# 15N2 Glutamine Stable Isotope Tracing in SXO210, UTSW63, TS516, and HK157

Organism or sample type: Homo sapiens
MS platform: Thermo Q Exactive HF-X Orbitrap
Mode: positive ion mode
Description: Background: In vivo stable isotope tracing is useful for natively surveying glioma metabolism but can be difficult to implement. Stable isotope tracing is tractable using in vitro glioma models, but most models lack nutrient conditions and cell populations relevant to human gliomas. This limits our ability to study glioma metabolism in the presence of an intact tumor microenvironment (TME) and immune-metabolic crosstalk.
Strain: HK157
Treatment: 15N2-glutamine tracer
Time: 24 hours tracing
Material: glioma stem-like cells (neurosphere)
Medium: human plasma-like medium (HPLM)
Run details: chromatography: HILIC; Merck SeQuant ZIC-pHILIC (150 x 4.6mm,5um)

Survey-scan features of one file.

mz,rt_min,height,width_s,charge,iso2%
120.966,6.73,1.7e5,20,-,-
124.024,6.73,1.1e5,15,-,-
343.078,6.73,7.6e4,8,-,-
153.138,6.73,7.1e4,10,-,-
222.083,6.73,5.2e4,21,-,-
375.029,6.73,5.1e4,6,-,-
403.028,6.73,4.4e4,8,-,-
139.112,6.73,4.0e4,20,-,-
240.065,6.73,3.4e4,15,-,-
105.995,6.73,3.3e4,6,-,-
140.068,6.73,3.1e4,10,-,-
199.039,6.75,3.5e5,22,-,-
158.154,6.75,2.7e5,9,-,-
222.004,6.75,1.9e5,16,-,-
105.042,6.75,1.1e5,17,-,-
222.054,6.75,1.0e5,16,-,-
201.072,6.75,8.3e4,15,-,-
184.062,6.75,8.1e4,15,-,-
306.857,6.75,6.8e4,15,-,-
378.984,6.75,4.6e4,8,-,-
84.911,6.75,3.8e4,16,-,-
372.100,6.75,3.6e4,17,-,-
226.987,6.75,3.4e4,12,-,-
146.019,6.75,3.3e4,19,-,-
318.947,6.75,2.8e4,15,-,-
230.186,6.75,2.7e4,7,-,-
111.091,6.77,2.2e5,12,-,-
158.012,6.77,2.0e5,15,-,-
136.940,6.77,2.0e5,15,-,-
74.097,6.77,1.3e5,17,-,-
146.925,6.77,1.2e5,19,-,-
206.027,6.77,7.7e4,9,-,-
234.917,6.77,6.3e4,20,-,-
85.076,6.77,3.1e4,16,-,-
126.055,6.77,2.5e4,12,-,-
200.068,6.79,1.3e5,8,-,-
162.099,6.79,1.3e5,8,-,-
278.955,6.79,1.2e5,14,-,-
262.977,6.79,1.1e5,10,-,-
282.839,6.79,8.3e4,7,-,-
290.884,6.79,7.5e4,14,-,-
348.868,6.79,7.2e4,12,-,-
102.034,6.79,5.8e4,14,-,-
360.958,6.79,5.6e4,13,-,-
274.910,6.79,5.6e4,7,-,-
101.107,6.79,3.6e4,13,-,-
185.021,6.79,3.2e4,17,-,-
384.919,6.79,3.1e4,12,-,-
79.990,6.81,3.3e5,85,-,-
247.003,6.81,2.0e5,14,-,-
184.094,6.81,1.7e5,8,-,-
103.039,6.81,1.7e5,7,-,-
266.865,6.81,1.6e5,13,-,-
224.832,6.81,1.5e5,13,-,-
184.920,6.81,1.5e5,17,-,-
163.109,6.81,1.3e5,8,-,-
200.893,6.81,1.1e5,20,-,-
168.946,6.81,1.1e5,16,-,-
180.978,6.81,1.0e5,15,-,-
206.077,6.81,9.2e4,16,-,-
98.975,6.81,9.2e4,17,-,-
94.045,6.81,8.3e4,14,-,-
344.980,6.81,8.2e4,9,-,-
112.978,6.81,7.3e4,15,-,-
142.035,6.81,7.1e4,14,-,-
85.028,6.81,7.1e4,7,-,-
262.110,6.81,6.7e4,14,-,-
146.165,6.81,6.3e4,13,-,-
300.860,6.81,4.8e4,16,-,-
199.999,6.81,4.7e4,22,-,-
302.973,6.81,4.5e4,6,-,-
332.894,6.81,4.3e4,14,-,-
77.619,6.81,4.2e4,14,-,-
80.954,6.81,4.0e4,8,-,-
263.060,6.81,3.8e4,20,-,-
268.863,6.81,3.7e4,8,-,-
324.824,6.81,3.3e4,16,-,-
77.574,6.81,2.9e4,20,-,-
262.981,6.83,2.1e5,12,-,-
250.891,6.83,1.7e5,13,-,-
154.005,6.83,1.2e5,15,-,-
329.006,6.83,8.1e4,12,-,-
192.024,6.83,6.4e4,6,-,-
172.152,6.83,6.1e4,8,-,-
143.118,6.83,5.8e4,16,-,-
244.932,6.83,4.1e4,18,-,-
169.037,6.83,4.0e4,23,-,-
97.991,6.83,4.0e4,9,-,-
276.880,6.83,3.9e4,12,-,-
200.023,6.83,3.9e4,20,-,-
125.107,6.83,3.8e4,24,-,-
282.896,6.83,3.4e4,20,-,-
118.068,6.83,3.3e4,19,-,-
316.080,6.83,3.3e4,22,-,-
158.165,6.83,3.2e4,20,-,-
202.892,6.83,2.9e4,8,-,-
314.146,6.83,2.9e4,34,-,-
218.943,6.83,2.8e4,10,-,-
176.875,6.85,2.4e5,19,-,-
132.065,6.85,7.2e4,13,-,-
372.829,6.85,6.2e4,15,-,-
89.107,6.85,6.1e4,17,-,-
242.961,6.85,5.6e4,15,-,-
322.831,6.85,4.3e4,9,-,-
124.039,6.85,3.6e4,8,-,-
162.103,6.87,7.6e4,13,-,-
178.873,6.87,3.1e4,15,-,-
279.974,6.87,3.0e4,12,-,-
218.917,6.87,2.2e4,11,-,-
123.044,6.89,2.2e5,8,-,-
226.045,6.89,1.9e5,9,-,-
119.049,6.89,8.6e4,8,-,-
266.923,6.89,6.7e4,15,-,-
95.049,6.89,5.6e4,8,-,-
324.021,6.89,3.8e4,6,-,-
257.992,6.89,3.5e4,7,-,-
96.044,6.89,2.9e4,19,-,-
299.977,6.89,2.8e4,8,-,-
165.054,6.91,3.3e5,8,1,-
139.050,6.91,2.0e5,6,-,-
242.018,6.91,1.4e5,9,-,-
147.076,6.91,5.8e4,25,-,-
144.102,6.91,3.5e4,13,-,-
303.993,6.91,2.5e4,5,-,-
147.044,6.93,6.4e4,9,-,-
264.001,6.93,5.3e4,8,-,-
248.026,6.93,4.7e4,6,-,-
88.022,6.93,2.4e4,12,-,-
207.159,6.93,2.2e4,6,-,-
322.909,6.95,4.8e4,27,-,-
342.854,6.96,2.3e4,11,-,-
114.894,6.98,3.3e4,14,-,-
173.092,6.98,2.4e4,7,-,-
144.930,6.98,2.1e4,7,-,-
194.048,7.00,3.0e4,12,-,-
303.902,7.00,2.4e4,14,-,-
304.898,7.02,6.7e4,21,1,-
338.883,7.02,6.2e4,23,-,-
139.914,7.02,5.5e4,19,-,-
336.846,7.02,2.8e4,15,-,-
107.967,7.04,1.2e5,20,-,-
278.903,7.04,2.2e4,14,-,-
166.107,7.06,2.2e5,27,-,-
174.033,7.06,6.4e4,16,-,-
127.050,7.06,4.1e4,7,-,-
148.034,7.08,2.8e4,7,-,-
75.055,7.10,3.9e5,16,-,-
155.010,7.10,1.9e5,6,-,-
214.948,7.10,1.6e5,6,-,-
123.941,7.10,6.7e4,18,-,-
98.984,7.10,5.3e4,6,-,-
176.992,7.10,5.0e4,6,-,-
180.086,7.10,2.7e4,16,-,-
198.974,7.12,2.5e5,6,-,-
180.086,7.14,3.0e4,7,-,-
123.079,7.14,2.8e4,20,-,-
122.096,7.14,2.6e4,16,-,-
113.107,7.16,9.1e4,21,-,-
208.118,7.16,5.9e4,27,-,-
156.113,7.16,3.5e4,9,-,-
406.985,7.16,3.3e4,6,-,-
150.112,7.18,1.9e5,22,-,-
100.130,7.18,1.1e5,9,-,-
430.090,7.18,8.1e4,16,-,-
198.822,7.18,6.2e4,8,-,-
172.152,7.18,6.1e4,14,-,-
157.133,7.18,5.8e4,10,-,-
102.034,7.18,3.5e4,6,-,-
269.018,7.20,3.6e5,12,1,-
264.034,7.20,3.2e5,8,-,-
280.008,7.20,2.9e5,9,-,-
199.086,7.20,2.5e5,7,-,-
300.011,7.20,8.8e4,8,-,-
402.179,7.20,8.8e4,12,-,-
430.100,7.20,7.2e4,9,-,-
262.110,7.20,6.8e4,9,-,-
268.132,7.20,6.6e4,16,-,-
123.084,7.20,6.4e4,10,-,-
197.360,7.20,6.1e4,8,-,-
88.076,7.20,5.8e4,8,-,-
343.004,7.20,5.1e4,8,-,-
206.066,7.20,4.1e4,12,-,-
439.977,7.20,3.9e4,6,-,-
337.083,7.20,3.5e4,7,-,-
72.480,7.20,3.0e4,8,-,-
118.064,7.20,2.9e4,20,-,-
178.035,7.20,2.8e4,12,-,-
439.133,7.22,3.5e5,6,-,-
276.066,7.22,3.5e5,7,-,-
271.143,7.22,2.4e5,8,-,-
274.000,7.22,1.8e5,8,-,-
477.090,7.22,1.8e5,7,-,-
224.830,7.22,1.7e5,6,-,-
455.107,7.22,1.7e5,6,-,-
461.116,7.22,1.5e5,7,-,-
315.984,7.22,1.3e5,8,-,-
261.097,7.22,1.2e5,8,-,-
331.959,7.22,8.5e4,8,-,-
424.093,7.22,8.2e4,8,-,-
298.047,7.22,8.1e4,7,-,-
337.967,7.22,7.2e4,10,-,-
278.029,7.22,7.1e4,9,-,-
95.085,7.22,6.8e4,15,-,-
300.859,7.22,5.6e4,8,-,-
162.076,7.22,5.3e4,10,-,-
130.086,7.22,4.4e4,27,-,-
314.021,7.22,4.3e4,7,-,-
353.940,7.22,4.2e4,9,-,-
190.107,7.22,4.2e4,13,-,-
336.003,7.22,4.1e4,10,-,-
333.956,7.22,4.0e4,6,-,-
98.975,7.22,3.8e4,12,-,-
193.002,7.22,3.7e4,16,-,-
159.113,7.22,3.7e4,13,-,-
346.997,7.22,3.0e4,7,-,-
194.102,7.22,2.7e4,19,-,-
205.068,7.24,3.9e5,9,-,-
408.119,7.24,2.0e5,8,-,-
295.982,7.24,1.7e5,9,-,-
786.163,7.24,6.8e4,8,-,-
446.075,7.24,6.8e4,9,-,-
112.112,7.24,6.6e4,8,-,-
465.143,7.24,5.8e4,7,-,-
269.127,7.24,5.3e4,16,-,-
221.042,7.24,5.1e4,9,-,-
407.122,7.24,4.1e4,7,-,-
373.943,7.24,3.9e4,9,-,-
77.619,7.24,3.8e4,7,-,-
359.028,7.24,3.3e4,12,-,-
331.022,7.24,3.2e4,9,-,-
508.077,7.24,3.2e4,13,-,-
389.917,7.24,3.0e4,7,-,-
96.922,7.26,3.8e5,21,-,-
207.017,7.26,4.0e4,12,-,-
82.052,7.26,3.8e4,12,-,-
88.112,7.26,3.3e4,8,-,-
166.053,7.28,7.5e4,5,-,-
149.956,7.28,6.8e4,15,-,-
157.108,7.28,4.5e4,13,-,-
117.102,7.28,4.2e4,7,-,-
270.148,7.28,3.6e4,5,-,-
263.061,7.28,3.3e4,8,-,-
213.123,7.28,2.4e4,8,-,-
290.110,7.30,6.3e4,14,-,-
219.026,7.30,6.1e4,17,-,-
133.982,7.32,1.1e5,14,-,-
119.104,7.32,6.6e4,8,-,-
307.025,7.32,4.9e4,10,-,-
189.073,7.32,3.8e4,6,-,-
154.085,7.32,3.3e4,9,-,-
157.077,7.32,2.9e4,7,-,-
212.838,7.32,2.6e4,7,-,-
398.850,7.32,2.4e4,6,-,-
117.066,7.32,2.3e4,6,-,-
170.854,7.32,2.2e4,6,-,-
202.038,7.34,4.8e4,6,-,-
147.022,7.34,4.7e4,9,-,-
251.030,7.34,4.4e4,8,-,-
338.883,7.34,3.8e4,9,-,-
203.052,7.36,1.6e5,9,-,-
98.919,7.36,1.4e5,12,-,-
155.080,7.36,1.0e5,9,-,-
329.007,7.36,5.4e4,9,-,-
422.958,7.36,4.7e4,8,-,-
322.999,7.36,3.9e4,9,-,-
518.900,7.36,2.8e4,9,-,-
380.868,7.36,2.7e4,6,-,-
239.105,7.36,2.5e4,7,-,-
412.815,7.36,2.3e4,6,-,-
165.930,7.37,3.3e4,17,-,-
114.892,7.39,1.1e5,15,-,-
259.050,7.39,6.8e4,5,-,-
76.039,7.41,5.8e4,7,-,-
269.099,7.41,5.0e4,3,-,-
448.116,7.41,4.5e4,8,-,-
114.055,7.43,6.6e4,6,-,-
207.988,7.47,2.0e5,8,-,-
152.022,7.49,1.7e5,13,-,-
77.630,7.49,1.4e5,5,-,-
87.055,7.49,1.3e5,13,-,-
361.039,7.49,1.2e5,6,-,-
97.076,7.49,1.2e5,14,-,-
204.044,7.49,1.1e5,7,-,-
77.563,7.49,9.3e4,7,-,-
300.860,7.51,1.9e5,10,-,-
323.084,7.51,1.4e5,6,-,-
77.619,7.51,1.2e5,9,-,-
131.680,7.53,3.2e5,7,-,-
132.476,7.53,3.0e5,7,-,-
115.050,7.53,1.5e5,10,-,-
186.034,7.53,1.0e5,34,-,-
269.039,7.55,1.2e5,7,-,-
295.102,7.57,9.1e4,11,-,-
74.061,7.59,3.8e5,9,-,-
250.050,7.60,3.8e5,7,-,-
307.026,7.60,2.7e5,8,-,-
215.124,7.60,2.6e5,5,-,-
216.014,7.60,2.3e5,5,-,-
313.142,7.60,1.6e5,7,-,-
112.087,7.60,1.4e5,7,-,-
90.050,7.60,1.0e5,5,-,-
194.032,7.62,2.6e5,6,-,-
154.085,7.62,1.5e5,6,-,-
111.055,7.62,7.8e4,8,-,-
369.121,7.62,6.0e4,8,-,-
95.060,7.64,3.7e5,7,-,-
98.919,7.64,3.7e5,9,-,-
93.045,7.64,3.3e5,5,-,-
157.074,7.64,2.6e5,6,-,-
112.050,7.64,2.5e5,14,-,-
269.127,7.64,2.0e5,7,-,-
322.999,7.64,1.9e5,7,-,-
288.768,7.64,1.6e5,5,-,-
88.050,7.64,1.5e5,9,-,-
257.137,7.64,1.2e5,5,-,-
118.109,7.64,1.1e5,5,-,-
230.809,7.64,1.0e5,7,-,-
153.991,7.64,7.9e4,3,-,-
116.891,7.64,7.6e4,6,-,-
270.797,7.64,7.0e4,6,-,-
365.106,7.64,6.9e4,3,-,-
331.045,7.64,6.7e4,7,-,-
355.069,7.64,6.2e4,7,-,-
111.068,7.64,5.9e4,8,-,-
114.893,7.66,3.7e5,7,-,-
149.023,7.66,3.7e5,18,-,-
82.945,7.66,3.3e5,8,-,-
315.079,7.66,3.2e5,3,-,-
205.082,7.66,2.5e5,6,-,-
210.079,7.66,2.3e5,7,-,-
235.092,7.66,1.6e5,5,-,-
199.092,7.66,1.3e5,7,-,-
272.794,7.66,1.3e5,5,-,-
228.812,7.66,8.9e4,5,-,-
293.097,7.68,2.9e5,8,-,-
301.074,7.68,2.1e5,7,-,-
157.133,7.68,1.1e5,8,-,-
114.894,7.68,1.0e5,8,-,-
554.056,7.68,9.1e4,6,-,-
239.105,7.68,9.0e4,8,-,-
391.053,7.68,7.5e4,5,-,-
88.064,7.68,7.2e4,5,-,-
733.996,7.68,6.9e4,7,-,-
707.074,7.68,6.6e4,5,-,-
128.070,7.68,3.8e4,5,-,-
709.072,7.70,3.1e5,8,-,-
177.043,7.70,2.0e5,5,-,-
340.046,7.70,1.7e5,7,-,-
179.040,7.70,1.4e5,6,-,-
156.984,7.70,1.2e5,7,-,-
287.043,7.70,9.4e4,6,-,-
446.053,7.70,9.4e4,5,-,-
283.049,7.70,7.8e4,6,-,-
336.052,7.70,7.8e4,5,-,-
342.044,7.70,6.2e4,5,-,-
448.049,7.70,5.9e4,5,-,-
313.982,7.72,2.4e5,8,-,-
338.049,7.72,1.9e5,8,-,-
92.016,7.72,1.8e5,7,-,-
719.056,7.72,1.6e5,6,-,-
552.060,7.72,8.2e4,6,-,-
393.049,7.72,6.7e4,5,-,-
417.956,7.74,1.1e5,6,-,-
214.090,7.76,3.0e5,13,-,-
292.102,7.76,2.6e5,8,-,-
243.918,7.76,1.5e5,7,-,-
435.988,7.78,3.5e5,5,-,-
457.970,7.78,3.4e5,5,-,-
167.048,7.78,3.3e5,6,-,-
463.978,7.78,3.0e5,6,-,-
441.996,7.78,3.0e5,5,-,-
642.921,7.78,2.8e5,5,-,-
100.112,7.78,2.7e5,7,-,-
108.011,7.78,2.7e5,5,-,-
132.102,7.78,1.4e5,8,-,-
147.545,7.78,1.3e5,6,-,-
187.955,7.78,1.3e5,5,-,-
144.065,7.78,1.2e5,11,-,-
431.085,7.78,1.2e5,14,-,-
259.892,7.78,9.6e4,7,-,-
225.053,7.80,3.6e5,9,-,-
129.066,7.80,3.5e5,5,-,-
626.947,7.80,3.2e5,3,-,-
131.047,7.80,3.1e5,8,-,-
300.859,7.80,2.1e5,9,-,-
381.078,7.80,1.8e5,10,-,-
144.982,7.80,1.7e5,15,-,-
203.931,7.80,1.5e5,7,-,-
154.085,7.80,1.4e5,5,-,-
77.620,7.80,1.4e5,10,-,-
171.981,7.80,1.4e5,5,-,-
82.065,7.80,1.2e5,11,-,-
77.574,7.80,1.1e5,9,-,-
106.086,7.80,1.1e5,15,-,-
199.180,7.80,1.0e5,45,-,-
93.021,7.80,1.0e5,14,-,-
257.136,7.80,1.0e5,8,-,-
270.148,7.80,9.9e4,10,-,-
117.102,7.80,8.1e4,7,-,-
141.113,7.81,3.3e5,22,-,-
